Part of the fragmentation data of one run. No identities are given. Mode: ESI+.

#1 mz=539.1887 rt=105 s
175.036 100
63.930 31
539.186 24
63.926 15
176.040 4
441.761 3
320.038 3
224.788 2

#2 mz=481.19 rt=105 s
153.018 100
233.044 25
191.033 16
195.028 14
263.055 14
137.059 12
197.044 11
205.049 11
245.044 9
223.059 7
219.064 7
193.049 7
247.059 6
235.059 6
175.039 6
221.043 5
251.055 5
154.021 5
207.065 5
69.034 4
153.053 3
209.044 3

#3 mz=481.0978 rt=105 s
153.018 100
233.044 28
263.055 18
195.028 17
191.033 17
137.060 15
205.049 11
197.044 10
245.044 9
63.894 8
223.059 8
219.065 7
175.039 6
193.049 6
251.055 6
221.043 6
235.060 5
154.021 5
247.059 5
207.065 5
69.034 4
215.034 4

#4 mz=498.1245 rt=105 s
153.018 100
233.044 35
263.054 32
195.029 23
191.034 18
197.044 15
223.060 13
251.054 12
219.065 7
207.065 6
247.059 6
113.060 6
221.044 6
245.044 6
175.039 5
137.059 5
219.028 5
275.053 4
209.044 4
235.059 4
69.034 4
205.048 4

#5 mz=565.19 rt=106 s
206.055 100
203.052 51
355.063 30
355.114 24
185.042 22
201.037 15
207.062 13
367.131 11
113.021 11
202.060 9
195.029 8
204.056 4
366.128 4
96.018 3
95.010 3
189.051 3
83.011 3
202.043 3
183.065 3
191.033 3
353.049 3
338.128 3

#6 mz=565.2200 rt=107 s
203.052 100
565.224 97
355.063 71
64.020 39
206.054 32
204.056 31
204.076 21
195.028 21
185.042 19
202.059 18
205.079 16
205.057 14
201.037 12
113.021 10
207.062 5
384.149 4
367.132 4
167.070 4
355.109 4
163.075 4
354.141 4
366.123 4

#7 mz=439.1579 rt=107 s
439.156 100
64.095 20
64.092 18
307.114 12
108.144 2
290.215 2
113.017 2
116.917 2

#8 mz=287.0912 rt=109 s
121.065 100
93.070 73
103.054 69
227.106 59
121.028 41
195.080 32
255.101 26
91.055 22
223.075 17
149.060 17
63.995 16
163.075 15
137.059 15
151.075 12
167.085 12
95.049 11
131.049 11
79.055 10
55.019 10
139.039 9
228.110 7
135.080 7

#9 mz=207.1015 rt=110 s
161.059 100
161.096 30
189.091 27
162.063 8
161.132 5
129.070 4
91.055 4
184.969 3
190.094 3
121.065 3
148.052 3
189.127 3
105.070 3
174.067 3
146.073 3
162.099 3
149.096 2
163.076 2
131.086 2
133.065 2
147.117 2

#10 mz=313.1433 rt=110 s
151.075 100
189.091 58
137.060 54
157.065 16
253.122 16
119.049 14
91.055 12
129.070 12
221.096 11
174.067 9
249.091 8
152.079 7
175.075 6
95.049 6
190.094 5
163.075 5
281.117 4
313.143 4
254.126 3
284.104 3
138.063 3
107.049 2

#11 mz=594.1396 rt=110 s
354.054 100
385.072 74
386.080 49
255.031 43
163.075 39
371.056 39
131.049 38
223.976 31
339.028 31
254.024 29
296.033 26
234.086 23
161.059 20
189.091 18
340.038 17
263.000 16
137.059 16
237.992 16
384.065 16
169.966 15
215.972 14
236.012 14

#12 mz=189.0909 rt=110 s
189.091 100
161.096 58
161.059 43
129.070 15
174.067 13
157.065 9
133.102 6
148.051 5
91.055 5
105.070 5
146.073 5
162.099 4
144.947 4
162.063 4
131.085 4
119.049 4
147.117 3
107.049 3
143.085 3
119.086 3
133.065 2
121.065 2

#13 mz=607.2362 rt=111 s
445.183 100
189.052 52
607.236 32
444.175 20
446.186 17
190.059 8
429.152 8
430.159 4
185.041 3

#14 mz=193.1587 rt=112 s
175.148 100
83.050 84
109.101 66
133.101 59
119.086 49
55.055 48
81.070 43
193.159 40
95.086 33
135.117 29
137.096 27
69.070 23
107.086 18
67.055 18
93.070 16
147.117 15
105.070 14
121.101 13
123.081 11
109.065 11
176.151 10
83.086 10

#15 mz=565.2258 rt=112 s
355.063 100
565.225 77
313.070 32
397.093 11
283.059 9
356.070 8
337.071 7
415.103 6
367.083 5
314.074 5
353.048 5
379.082 3
351.087 3

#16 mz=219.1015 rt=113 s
189.091 100
174.067 45
201.091 42
219.101 41
159.080 29
131.086 26
141.070 17
157.065 17
175.075 14
129.070 14
169.065 13
186.067 11
190.094 11
158.072 7
191.106 6
202.094 5
192.962 5
150.951 5
170.072 4
161.096 4
131.049 4
134.956 4

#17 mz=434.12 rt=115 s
283.060 100
313.070 75
284.063 43
314.074 33
337.070 29
323.091 23
309.075 20
121.028 16
349.070 16
338.073 16
361.070 13
324.094 11
379.081 11
310.078 9
362.073 9
350.074 9
295.060 7
380.084 7
271.060 6
351.085 5
285.065 5
333.076 4

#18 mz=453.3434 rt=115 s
209.165 100
322.248 97
114.091 92
453.343 70
435.332 57
228.159 36
226.191 33
96.081 29
227.175 16
340.258 15
339.276 14
113.107 14
323.254 13
436.335 12
210.168 9
208.181 9
227.195 5
321.264 3
69.070 3
229.164 2
122.032 2
115.094 2

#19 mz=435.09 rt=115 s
284.063 100
121.028 95
314.073 87
283.060 40
338.074 34
324.094 32
313.070 28
285.066 25
219.028 24
310.078 23
315.076 23
350.074 23
191.034 18
362.074 17
380.083 16
339.076 12
181.013 10
249.039 10
351.077 9
195.029 9
209.044 9
325.099 8

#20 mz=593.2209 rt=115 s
234.086 100
203.052 72
593.220 25
235.092 22
383.146 18
185.042 17
201.036 14
113.021 11
63.975 8
63.979 7
95.011 6
219.063 6
112.013 5
202.060 5
211.096 5
193.086 4
413.156 4
384.150 4

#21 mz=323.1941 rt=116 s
323.194 100
114.091 3
246.937 2
292.107 2

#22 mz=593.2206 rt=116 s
234.086 100
203.052 69
235.091 37
593.222 17
185.042 15
201.036 14
113.021 12
383.145 12
204.056 8
211.096 7
384.150 7
219.062 7
95.010 6
112.013 4
236.096 3
234.110 3
202.059 3
83.011 3
84.019 3
193.086 3
381.114 3
96.019 2

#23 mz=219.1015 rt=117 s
189.091 100
174.067 46
219.101 44
201.091 37
159.080 29
131.085 26
157.065 20
141.070 15
169.064 13
175.075 13
129.070 12
190.094 11
186.067 10
192.962 8
158.072 8
191.106 8
134.956 5
170.072 5
202.094 5
160.051 4
161.096 4
137.059 3

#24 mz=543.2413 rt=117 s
543.241 100
411.199 12
412.203 2
335.095 1

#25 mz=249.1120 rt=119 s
249.112 100
159.080 74
187.075 55
204.078 34
131.085 33
189.091 29
161.096 23
129.070 22
231.101 21
171.080 16
157.065 15
216.078 14
199.075 10
143.085 9
145.065 9
170.072 8
221.116 8
173.059 8
141.070 7
188.079 7
144.057 6
160.083 6

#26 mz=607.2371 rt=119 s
607.235 100
273.095 19
445.178 7
429.063 5
249.111 4
461.093 4
553.425 4
189.052 4
355.242 4
167.071 3

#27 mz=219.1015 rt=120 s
189.091 100
219.101 45
174.067 44
201.091 40
159.080 31
131.085 29
157.065 19
141.070 16
129.070 14
175.075 13
169.064 12
186.067 11
190.094 10
191.034 7
158.073 7
191.106 6
170.072 6
187.074 5
202.094 4
161.096 4
192.962 4
144.057 3

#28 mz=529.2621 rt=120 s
335.094 100
529.262 64
333.079 18
336.098 7
63.996 6
203.053 5
275.074 4
397.221 3
114.091 3

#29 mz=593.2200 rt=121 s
234.086 100
593.220 43
185.042 27
287.055 22
113.021 19
203.052 17
381.115 14
257.044 14
89.060 13
201.037 13
235.092 12
365.120 9
95.011 7
409.148 7
286.046 7
112.013 6
396.138 6
96.018 5
157.047 5
133.086 4
383.145 4
189.052 4

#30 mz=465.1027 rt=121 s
151.039 100
219.028 22
314.074 15
191.034 14
344.084 11
181.013 10
209.044 8
152.042 6
249.039 6
233.044 5
368.084 5
317.085 5
205.049 5
183.029 4
313.071 4
343.082 4
345.088 4
354.107 4
340.089 4
207.028 4
69.034 4
179.033 3

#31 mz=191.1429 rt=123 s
191.143 100
107.086 19
173.132 19
69.034 14
135.080 13
121.101 13
83.050 13
131.085 12
133.101 11
147.116 8
158.109 7
149.132 7
145.101 6
69.070 6
119.086 6
149.096 5
105.070 5
121.065 4
93.070 4
135.116 3
95.086 3
91.054 3

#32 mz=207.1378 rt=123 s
163.111 100
121.065 43
133.065 23
69.034 23
207.138 20
123.081 15
164.115 12
63.944 11
149.096 11
184.969 10
189.127 10
107.086 10
161.059 10
135.080 9
55.055 8
105.070 7
109.065 6
147.116 6
119.086 6
189.090 5
161.132 5
121.101 5

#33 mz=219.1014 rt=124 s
189.091 100
219.101 58
174.067 45
201.091 40
131.085 25
159.080 25
157.064 18
175.075 18
141.070 16
129.070 14
169.064 13
186.067 12
190.094 9
158.072 7
191.106 6
170.072 6
202.094 4
161.096 4
187.074 3
134.956 3
192.963 3
188.083 3

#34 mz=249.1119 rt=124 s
249.112 100
159.080 71
187.075 53
131.085 33
204.078 32
189.091 30
161.096 24
231.101 23
129.070 21
157.064 18
171.080 17
216.078 12
199.075 10
143.085 8
221.117 8
170.072 8
173.059 8
160.083 7
145.065 7
188.079 7
169.076 6
205.084 6

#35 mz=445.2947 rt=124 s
371.221 100
165.127 78
69.070 50
301.179 45
81.070 32
123.080 30
99.081 27
97.065 26
372.225 19
283.169 17
173.096 15
249.147 15
445.294 15
427.284 14
331.226 13
125.096 13
107.086 13
215.142 12
353.211 11
191.106 11
231.137 10
329.210 9

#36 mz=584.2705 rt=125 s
249.112 100
114.092 11
250.115 11
85.029 10
71.050 9
233.117 8
64.005 7
219.102 5
201.091 4
187.075 4
227.175 3
189.091 3
64.001 3
209.165 3
322.249 3
228.159 2
129.055 2
221.117 2

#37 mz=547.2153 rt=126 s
547.214 100
516.251 32
517.254 13
273.095 5
89.060 2
388.139 2
385.158 2
370.124 2
185.041 1
263.053 1
493.956 1
75.929 1

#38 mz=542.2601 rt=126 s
137.060 100
335.094 57
163.075 52
64.021 22
133.064 21
513.233 18
151.075 13
153.018 11
64.025 11
209.154 10
167.142 7
411.199 5
295.134 3
203.106 3
99.044 3
131.049 3
138.063 3
189.090 3
145.065 3
107.086 3
219.101 2
151.112 2

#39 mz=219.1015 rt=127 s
189.091 100
174.068 45
219.101 44
201.091 41
159.080 30
131.086 26
157.065 19
141.070 16
169.065 13
129.070 13
175.075 12
186.067 12
190.094 11
158.073 7
156.074 7
191.107 6
170.072 5
202.094 5
112.048 3
111.044 3
188.083 3
160.052 3

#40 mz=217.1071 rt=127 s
155.070 100
111.044 64
173.081 42
217.107 22
83.050 17
101.060 14
55.055 10
89.060 9
156.074 7
127.075 7
129.055 7
87.045 5
89.024 4
85.065 4
112.048 3
199.097 3
83.086 3
174.083 2
113.060 2

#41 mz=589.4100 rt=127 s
588.409 100
589.412 86

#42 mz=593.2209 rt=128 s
234.086 100
203.052 31
235.093 21
383.146 20
201.036 14
185.042 13
593.223 10
113.021 8
219.062 5
193.086 4
189.052 4
381.113 4
413.155 4
202.059 4
211.097 4
396.137 2
95.010 2
83.011 2
96.018 2

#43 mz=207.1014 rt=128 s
176.083 100
207.101 27
161.059 12
177.088 12
192.078 8
175.075 6
151.075 5
163.111 4
147.080 4
133.065 4
177.055 4
149.096 4
121.065 3
163.075 3
189.127 2
189.091 2
123.080 2

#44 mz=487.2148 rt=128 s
487.214 100
335.094 31
355.172 10
336.098 3
64.081 3
275.073 2
203.052 2
356.176 1
114.092 1
64.078 1

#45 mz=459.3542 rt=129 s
147.044 100
114.091 34
228.159 11
119.049 7
158.996 7
144.981 6
341.243 6
167.034 5
162.991 3

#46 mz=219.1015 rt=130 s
189.091 100
174.067 54
201.091 41
219.101 39
159.080 30
131.085 29
190.094 27
157.065 21
175.073 20
141.070 18
129.070 16
169.064 15
186.067 13
202.094 11
158.072 10
170.071 7
160.084 6
203.107 6
132.089 6
191.108 5
171.080 4
187.072 4

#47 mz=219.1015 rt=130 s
189.091 100
174.067 43
219.101 41
201.091 39
131.085 30
159.080 29
157.065 17
141.070 16
129.070 14
169.064 13
186.067 12
175.075 12
190.094 9
158.073 8
191.106 6
170.072 5
202.095 5
160.084 3
161.096 3
188.083 3
144.057 3
163.075 2

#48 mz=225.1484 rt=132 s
123.080 100
83.050 49
109.065 46
111.044 30
99.081 23
165.127 17
149.096 16
207.138 16
125.096 15
165.006 15
167.106 14
147.116 13
121.101 11
151.111 11
107.086 11
133.101 9
93.070 9
95.086 8
151.075 8
81.070 7
124.084 7
165.091 6

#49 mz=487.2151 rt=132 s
487.214 100
335.094 22
355.172 9
336.097 2
356.175 1
275.074 1
203.053 1

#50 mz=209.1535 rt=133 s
165.127 100
209.153 35
191.143 26
151.112 21
121.101 18
125.096 16
107.086 15
109.065 13
149.132 13
149.096 12
69.034 12
95.086 10
81.034 10
166.130 9
123.080 9
83.050 8
203.938 8
123.117 8
173.132 7
95.049 7
135.080 7
133.101 5

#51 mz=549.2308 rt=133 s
355.063 100
549.231 20
356.067 10
353.048 6
121.101 2

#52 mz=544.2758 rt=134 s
153.018 100
121.101 68
177.164 56
107.086 36
137.132 25
171.028 22
95.086 20
515.246 19
135.117 17
297.060 15
69.070 7
127.039 5
109.028 5
83.086 5
114.091 4
55.055 4
510.402 4
93.070 4
125.157 4
109.101 4
149.132 4
108.089 4

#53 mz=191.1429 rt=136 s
133.101 100
191.143 53
107.086 31
173.132 29
149.132 21
121.101 19
69.034 18
137.096 16
109.101 13
131.085 12
81.070 11
135.080 9
107.049 9
134.104 8
83.050 7
69.070 7
93.070 6
145.101 6
79.055 6
95.086 6
105.070 6
149.096 5

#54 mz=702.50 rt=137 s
702.496 100
64.321 2

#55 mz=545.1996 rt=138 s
545.199 100
354.054 15
385.072 10
203.052 10
177.054 7
358.049 3
365.134 3
383.147 3
145.028 2
330.146 2
386.084 2
340.040 2
336.044 2
387.055 2
370.708 2
111.970 1
245.743 1
161.858 1
263.705 1

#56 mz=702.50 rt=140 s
702.496 100
64.379 2

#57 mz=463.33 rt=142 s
463.325 100
301.070 94
302.073 14
114.091 10
286.046 4
64.009 2

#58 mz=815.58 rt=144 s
815.580 100
64.380 4

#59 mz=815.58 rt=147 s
815.580 100
393.659 1
515.437 1
801.120 1
736.347 1
475.497 1
530.981 1
370.653 1

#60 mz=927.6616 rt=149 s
927.661 100

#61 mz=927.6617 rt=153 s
927.660 100

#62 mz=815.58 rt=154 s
815.580 100
591.980 1
488.894 1
704.753 1

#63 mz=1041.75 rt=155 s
1041.747 100
1040.745 81

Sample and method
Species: Euphorbiaceae
Mass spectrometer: Q-Exactive Plus
Preparation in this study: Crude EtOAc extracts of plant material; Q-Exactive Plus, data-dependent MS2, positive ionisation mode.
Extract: ethyl acetate
Material: plant crude extract
Method: Q-Exactive Plus, ddMS2, positive mode
Setting: New Caledonia
Dataset: New Caledonian Euphorbiaceae part1
